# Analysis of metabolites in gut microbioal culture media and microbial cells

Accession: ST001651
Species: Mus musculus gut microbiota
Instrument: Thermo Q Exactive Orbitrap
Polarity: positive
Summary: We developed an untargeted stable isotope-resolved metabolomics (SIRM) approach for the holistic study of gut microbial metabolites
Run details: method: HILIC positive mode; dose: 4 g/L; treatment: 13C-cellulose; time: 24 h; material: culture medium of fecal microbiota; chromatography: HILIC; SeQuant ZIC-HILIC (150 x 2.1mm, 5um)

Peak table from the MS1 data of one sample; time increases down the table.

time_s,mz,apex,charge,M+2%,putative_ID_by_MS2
242,150.077,8.0e6,1,-,
242,221.092,6.1e6,1,-,
244,86.097,6.7e7,-,-,
244,148.043,9.7e6,1,5,
245,329.181,9.2e6,1,-,C14H25N4O5+
245,217.064,7.6e6,1,6,
245,237.123,7.0e6,1,-,
245,550.261,6.8e6,1,6,
247,227.102,1.4e7,1,-,C10H15N2O4+
247,228.170,9.5e6,1,-,
247,72.082,7.9e6,-,-,
247,118.086,6.8e6,-,-,
247,301.129,6.1e6,1,-,C15H17N4O3+
252,220.118,2.6e7,1,5,pantothenic acid; C9H17NO5 [M+H]+
252,134.027,9.3e6,-,-,
254,118.053,1.1e7,-,-,
254,229.064,7.2e6,1,5,
255,200.103,2.1e7,1,4,C8H14N3O3+
255,183.076,1.8e7,1,-,C8H11N2O3+
255,397.219,6.0e6,-,-,
260,191.048,1.5e7,1,5,C6H11N2O3S+
260,221.092,1.2e7,1,-,
260,571.271,7.7e6,1,5,
260,146.027,6.9e6,-,-,
261,171.076,2.2e7,1,-,C7H11N2O3+
261,159.076,1.3e7,1,-,C6H11N2O3+
261,146.081,8.5e6,1,-,C6H12NO3+
261,144.065,8.2e6,1,27,
262,229.097,1.2e8,1,1,
262,130.065,7.9e6,1,34,
262,302.149,5.8e6,1,-,C16H20N3O3+
264,231.112,2.9e7,1,1,
264,176.070,1.3e7,1,-,
264,118.086,9.3e6,-,-,
267,209.103,7.1e7,1,-,
268,136.062,1.6e8,-,-,
268,137.065,3.3e7,-,-,
268,141.066,1.9e7,-,-,C6H9N2O2+
268,138.068,1.4e7,-,-,
268,139.072,7.5e6,-,-,
269,86.097,9.5e7,-,-,C5H12N+
271,114.066,8.5e6,-,-,
272,133.105,2.3e7,-,-,
275,86.097,9.8e7,1,-,
275,114.066,2.2e7,1,-,
275,141.066,2.0e7,-,-,C6H9N2O2+
275,118.086,1.0e7,-,-,
279,166.072,6.6e7,1,2,
281,141.066,1.9e7,-,-,
281,121.084,6.4e6,-,-,
285,126.066,8.9e6,-,-,C5H8N3O+
287,239.113,3.5e7,1,-,
288,149.060,8.0e6,-,-,C9H9O2+
288,186.087,6.4e6,1,-,C7H12N3O3+
291,120.081,5.0e8,-,-,C8H10N+
292,166.078,6.1e6,-,-,
295,126.066,8.0e7,1,-,
295,251.124,7.7e6,1,-,
295,166.092,7.0e6,-,-,
297,115.087,1.4e8,1,1,C5H11N2O+
297,70.066,8.9e6,1,-,
298,166.086,1.2e9,1,-,
298,131.049,1.2e7,1,-,
299,120.081,6.3e8,1,-,C8H10N+
299,149.060,2.0e7,1,-,
301,118.086,1.0e7,-,-,
302,141.066,2.3e7,-,-,C6H9N2O2+
304,72.081,6.4e6,-,-,
308,195.087,4.3e7,1,-,C8H11N4O2+
308,118.086,1.3e7,-,-,
308,123.055,8.5e6,-,-,
309,86.097,2.0e8,-,-,
309,137.046,1.5e7,1,6,
314,141.066,3.3e7,-,-,C6H9N2O2+
314,118.086,1.7e7,-,-,
314,182.081,1.3e7,1,-,C9H12NO3+
315,230.113,3.7e7,1,-,
315,213.087,1.2e7,-,-,
317,148.097,7.7e6,1,-,C6H14NO3+
318,86.097,5.6e8,1,-,
321,156.077,7.4e6,-,-,C6H10N3O2+
324,247.107,6.5e6,1,-,C13H15N2O3+
325,216.097,3.6e7,1,1,
325,502.265,7.0e6,1,-,C25H36N5O6+
327,141.066,3.0e7,-,-,
327,199.071,1.2e7,1,-,C8H11N2O4+
327,72.081,8.4e6,-,-,
327,132.095,7.3e6,-,-,
328,132.143,7.4e6,1,-,
331,132.096,1.7e7,-,-,
332,212.095,1.3e7,-,-,
332,319.115,9.7e6,1,38,
332,133.099,9.5e6,-,-,
332,450.209,7.8e6,1,37,
334,132.102,2.6e9,1,-,C6H14NO2+
334,141.066,3.3e7,-,-,
334,130.086,7.2e6,-,-,
335,86.097,7.4e8,1,-,
335,213.077,4.4e7,1,-,
337,132.097,1.7e7,-,-,
337,111.044,9.2e6,1,-,C6H7O2+
337,132.142,6.7e6,-,-,
339,133.105,1.3e8,1,-,
342,123.055,1.2e7,-,-,C6H7N2O+
344,118.086,1.4e8,-,-,
344,184.064,9.0e6,1,-,
346,87.100,2.8e7,-,-,
346,112.051,1.3e7,-,-,
348,119.090,7.5e6,1,-,
351,225.098,1.2e8,1,-,C9H13N4O3+
351,112.051,1.4e7,1,-,
352,154.072,3.8e7,1,-,C5H7N5O [M+H]+
352,221.092,1.8e7,1,-,
352,132.098,1.2e7,-,-,
352,241.154,9.8e6,-,-,
354,69.071,9.6e6,1,-,
355,132.102,2.0e9,-,-,
355,86.097,7.2e8,-,-,
355,130.086,1.5e7,-,-,C6H12NO2+
355,88.104,5.9e6,-,-,
356,425.741,5.9e6,2,-,
358,134.108,1.7e7,1,21,
361,252.109,4.5e7,1,-,
361,266.124,4.5e7,1,-,C11H16N5O3+
361,305.116,2.2e7,1,6,C12H21N2O5S+
361,187.107,1.4e7,1,-,C8H15N2O3+
361,217.097,1.0e7,-,-,
362,275.105,8.0e6,-,-,C11H19N2O4S+
364,87.100,3.6e7,-,-,
365,141.066,2.9e8,-,-,
366,133.105,5.8e7,-,-,
368,86.097,2.8e8,-,-,
368,148.043,1.2e7,-,-,C5H10NO2S+
371,141.066,1.1e9,1,-,
371,123.055,3.4e8,1,-,
371,142.063,9.1e6,-,-,
372,72.081,1.4e7,-,-,
372,360.686,1.2e7,2,-,
372,104.053,7.6e6,-,-,C4H10NS+
372,358.139,5.8e6,1,-,
374,291.100,8.4e7,1,5,C11H19N2O5S+
374,182.081,9.9e6,1,-,C9H12NO3+
374,346.139,6.3e6,-,-,C17H20N3O5+
375,230.113,2.8e8,1,1,
375,261.090,3.2e7,1,5,
375,261.144,1.1e7,1,-,
375,146.027,9.4e6,-,-,
375,218.102,8.8e6,1,-,
375,219.043,8.2e6,-,-,
375,147.076,6.5e6,-,-,
375,286.023,6.2e6,1,-,
376,176.092,2.7e7,1,2,C7H14NO4+
376,138.055,2.0e7,1,3,
376,129.102,1.5e7,1,-,
376,184.071,8.1e6,1,-,C7H10N3O3+
376,224.077,7.2e6,1,-,
378,150.058,4.2e8,1,5,
378,133.032,1.3e8,1,4,
378,104.053,3.4e7,1,5,C4H10NS+
378,148.043,1.2e7,1,21,
379,216.098,8.2e7,1,-,C8H14N3O4+
379,72.081,5.2e7,-,-,
379,260.196,7.7e6,1,-,C12H26N3O3+
379,188.128,6.3e6,1,-,
381,199.071,4.8e7,1,1,C8H11N2O4+
381,127.050,9.1e6,1,-,
381,177.087,8.6e6,1,-,
382,115.087,8.3e6,1,-,C5H11N2O+
382,148.097,7.1e6,-,-,
384,72.082,7.7e7,1,-,
384,252.109,4.9e7,1,-,
384,205.097,1.8e7,1,-,C11H13N2O2+
384,188.070,1.4e7,1,-,
384,180.077,8.4e6,1,-,C8H10N3O2+
389,76.095,1.1e7,-,-,
389,278.115,1.0e7,1,6,
389,275.105,1.0e7,1,22,C11H19N2O4S+
391,72.081,1.6e8,-,-,
391,182.030,1.3e7,1,9,C5H12NO2S2+
392,72.081,1.7e8,-,-,
392,120.093,4.6e7,1,-,
392,74.088,2.3e7,1,-,
395,72.081,2.5e8,-,-,
395,122.100,2.6e7,1,-,
395,226.082,6.2e6,1,-,C9H12N3O4+
396,76.095,1.4e7,-,-,
398,72.081,3.7e8,-,-,
399,148.097,2.7e7,1,-,C6H14NO3+
399,202.082,8.4e6,-,-,C7H12N3O4+
401,123.103,7.4e6,-,-,
402,133.061,1.1e7,1,-,
402,260.123,8.5e6,1,-,C10H18N3O5+
404,72.081,7.4e8,-,-,
404,230.113,4.8e7,1,-,C9H16N3O4+
404,118.082,9.0e6,-,-,
406,132.102,2.9e7,-,-,
406,133.061,1.8e7,1,-,
406,115.050,6.6e6,-,-,
408,89.108,8.2e6,-,-,
409,118.086,1.8e9,1,-,
409,72.081,7.9e8,1,-,
409,73.085,3.6e7,-,-,
409,243.108,2.4e7,1,-,
411,152.056,9.5e6,1,-,
411,116.071,7.8e6,-,-,C5H10NO2+
412,130.086,2.4e8,1,1,
412,119.090,1.1e8,1,-,
412,118.082,1.6e7,1,5,
412,123.103,1.4e7,-,-,
412,118.090,1.3e7,1,60,
412,84.081,5.8e6,-,-,C5H10N+
414,72.081,7.9e8,1,-,
414,76.095,9.1e6,-,-,
414,170.092,8.9e6,1,-,C7H12N3O2+
415,246.181,8.3e6,1,-,C11H24N3O3+
415,118.082,7.5e6,-,-,
415,720.365,7.5e6,1,13,C32H50N9O10+
422,360.686,1.1e7,2,-,
426,630.323,1.1e7,1,9,C30H44N7O8+
431,70.066,1.2e7,-,-,
431,117.074,1.1e7,1,-,
432,116.071,1.8e8,1,1,C5H10NO2+
435,173.092,1.8e7,1,-,
435,202.082,8.5e6,1,-,C7H12N3O4+
436,264.073,6.4e6,-,-,
441,305.134,8.0e6,1,-,
442,182.092,3.6e7,-,-,C8H12N3O2+
443,263.069,6.7e7,-,-,C9H15N2O5S+
443,191.130,1.4e7,1,-,
445,158.092,1.7e8,1,6,
445,189.123,1.7e7,1,-,
445,86.097,6.7e6,-,-,
446,123.044,2.0e7,-,-,
448,143.081,1.2e7,1,-,
451,72.082,2.7e7,-,-,
452,89.108,1.1e7,-,-,
453,123.044,4.2e7,-,-,
453,246.127,2.9e7,1,20,
455,72.082,3.6e7,-,-,
455,249.137,2.5e7,1,-,
456,182.081,6.6e8,1,-,
456,165.055,1.6e8,1,-,
456,136.076,9.5e7,1,-,C8H10NO+
456,582.323,6.5e7,1,5,C26H44N7O8+
456,119.049,2.4e7,1,-,
456,147.044,2.1e7,1,-,
456,130.159,6.7e6,1,-,C8H20N+
458,148.097,4.5e7,-,-,C6H14NO3+
458,146.117,2.5e7,-,-,
461,134.118,8.0e6,-,-,
461,115.050,7.4e6,-,-,
462,275.105,3.9e7,1,22,C11H19N2O4S+
462,278.116,3.8e7,1,5,
462,160.133,2.6e7,1,-,
462,146.109,6.3e6,-,-,
463,148.097,5.7e7,1,-,C6H14NO3+
463,146.117,4.5e7,1,-,C7H16NO2+
463,344.181,9.5e6,-,-,
468,72.082,3.8e7,-,-,
468,141.066,1.0e7,-,-,C6H9N2O2+
469,104.071,3.7e7,-,-,
469,274.092,7.7e6,-,-,C11H16NO7+
469,327.013,7.5e6,1,17,
473,260.124,4.1e7,1,2,
473,166.053,3.1e7,-,-,Methionine sulfoxide; C5H11NO3S [M+H]+
473,214.118,1.0e7,1,-,
473,106.078,7.8e6,-,-,
475,104.071,7.2e7,-,-,
475,133.061,4.2e7,1,1,
475,115.050,3.6e7,-,-,
475,90.056,1.3e7,1,-,
481,369.200,5.0e7,2,-,
481,192.087,1.9e7,1,-,C7H14NO5+
481,216.098,1.2e7,1,-,
482,132.102,8.2e7,1,-,
482,259.074,3.5e7,1,4,C10H15N2O4S+
482,86.097,2.4e7,-,-,
482,141.066,1.8e7,-,-,
482,166.086,9.0e6,-,-,
482,235.119,6.7e6,1,-,
483,175.108,2.4e7,-,-,
485,104.071,1.3e8,1,11,
485,123.055,5.9e6,-,-,
486,234.097,6.8e6,1,-,
488,260.008,4.4e7,1,13,
488,615.279,1.6e7,1,6,C26H43N6O9S+
488,391.127,7.8e6,1,-,
488,224.971,6.4e6,-,-,
489,313.103,6.7e6,1,-,C13H17N2O7+
492,244.129,2.0e7,1,-,
492,177.114,1.9e7,-,-,
493,263.069,9.5e8,1,5,C9H15N2O5S+
493,212.095,7.1e7,1,1,
493,146.027,5.7e7,1,5,
493,181.061,3.3e7,1,-,
493,145.061,1.4e7,1,-,
493,315.111,1.2e7,1,-,
493,318.129,8.1e6,1,-,
493,272.007,5.9e6,-,-,
495,173.056,2.0e7,1,-,C6H9N2O4+
496,247.129,2.6e7,1,-,
496,182.045,7.1e6,1,-,
498,211.108,8.6e6,1,-,
501,279.046,1.9e7,1,16,
501,282.056,1.5e7,1,9,
501,256.092,7.8e6,1,-,
501,249.090,7.1e6,-,-,C9H17N2O4S+
501,222.097,6.8e6,1,-,C8H16NO6+
501,250.093,6.1e6,1,12,
502,261.090,3.9e7,1,-,C10H17N2O4S+
502,160.006,3.8e7,-,-,C5H6NO3S+
502,243.080,1.7e7,1,5,C10H15N2O3S+
502,272.124,5.9e6,1,-,
505,170.056,2.6e7,1,-,C6H8N3O3+
505,290.134,1.0e7,1,-,
506,380.112,4.6e7,1,4,
506,176.092,1.3e7,1,-,C7H14NO4+
508,340.125,1.2e7,1,-,
509,190.107,1.2e7,1,-,
511,166.053,9.2e7,1,5,Methionine sulfoxide; C5H11NO3S [M+H]+
511,149.027,6.9e6,-,-,
512,198.087,3.1e7,1,4,C8H12N3O3+
512,174.076,1.5e7,1,19,C7H12NO4+
512,162.076,6.4e6,-,-,
512,234.108,6.3e6,1,-,C8H16N3O5+
513,289.048,3.3e7,1,5,C10H13N2O6S+
513,293.080,3.0e7,1,4,C10H17N2O6S+
513,199.082,1.6e7,1,-,
513,298.041,1.4e7,1,8,
513,244.202,8.9e6,1,-,
513,167.154,7.4e6,-,-,
515,263.069,1.7e8,1,4,C9H15N2O5S+
516,275.069,4.4e7,1,4,C10H15N2O5S+
516,285.987,1.5e7,1,13,
516,277.130,1.1e7,-,-,
516,275.123,1.1e7,1,-,
518,257.992,6.7e7,1,13,C6H12NO4S3+
518,147.022,4.4e7,1,4,
518,170.067,1.1e7,1,-,
518,240.036,9.6e6,1,11,
518,329.091,5.9e6,1,-,C12H17N4O5S+
519,320.091,3.6e7,1,5,
521,220.064,2.4e7,1,6,C8H14NO4S+
521,134.081,1.5e7,1,7,C5H12NO3+
521,129.066,1.5e7,1,-,
521,76.040,6.5e6,-,-,
522,355.197,7.4e7,1,2,
522,228.036,1.6e7,-,-,
522,230.096,1.3e7,-,-,
522,192.999,9.8e6,-,-,
523,249.054,2.5e8,1,4,
523,320.145,1.0e8,1,1,
523,230.113,3.4e7,1,-,
523,118.123,1.8e7,1,-,
523,120.978,1.0e7,-,-,
523,102.128,8.6e6,1,-,
525,309.119,3.1e7,1,-,
525,148.060,1.6e7,1,-,
525,303.184,1.1e7,1,-,
525,297.119,1.0e7,1,-,
525,476.216,8.7e6,1,-,
525,348.205,7.8e6,1,-,
525,213.087,6.5e6,-,-,
525,276.002,6.3e6,-,-,C6H14NO5S3+
526,178.071,4.5e7,1,-,C6H12NO5+
526,74.097,1.3e7,-,-,
526,132.066,1.1e7,-,-,
526,205.118,1.0e7,1,-,
526,197.092,9.5e6,1,-,C9H13N2O3+
526,176.092,7.7e6,-,-,
526,345.195,6.9e6,1,-,
528,259.128,3.3e8,1,1,
528,168.077,2.5e8,1,1,
528,187.071,2.1e7,1,-,C7H11N2O4+
528,366.096,1.7e7,1,-,
528,213.123,1.4e7,1,-,
528,320.127,1.2e7,1,-,
528,214.107,6.8e6,-,-,
530,279.064,1.1e8,1,4,C9H15N2O6S+
530,120.066,4.1e7,1,11,C4H10NO3+
530,290.099,2.9e7,-,-,
530,305.080,1.6e7,1,7,
530,208.081,1.2e7,-,-,C7H14NO6+
530,162.076,1.2e7,-,-,
530,102.055,8.9e6,-,-,
530,226.082,8.0e6,-,-,
530,252.107,5.8e6,-,-,
532,230.186,1.4e8,1,-,
532,232.193,1.1e8,1,19,
532,254.077,5.9e7,1,2,
532,206.048,2.9e7,1,11,
532,305.171,1.8e7,2,-,
532,240.097,1.7e7,1,-,C10H14N3O4+
532,254.015,1.4e7,1,-,
532,153.138,1.1e7,1,-,C9H17N2+
532,282.118,8.7e6,-,-,
532,132.077,7.9e6,-,-,
532,208.009,6.7e6,-,-,
532,236.004,6.0e6,1,-,
533,192.032,6.2e8,1,5,C6H10NO4S+
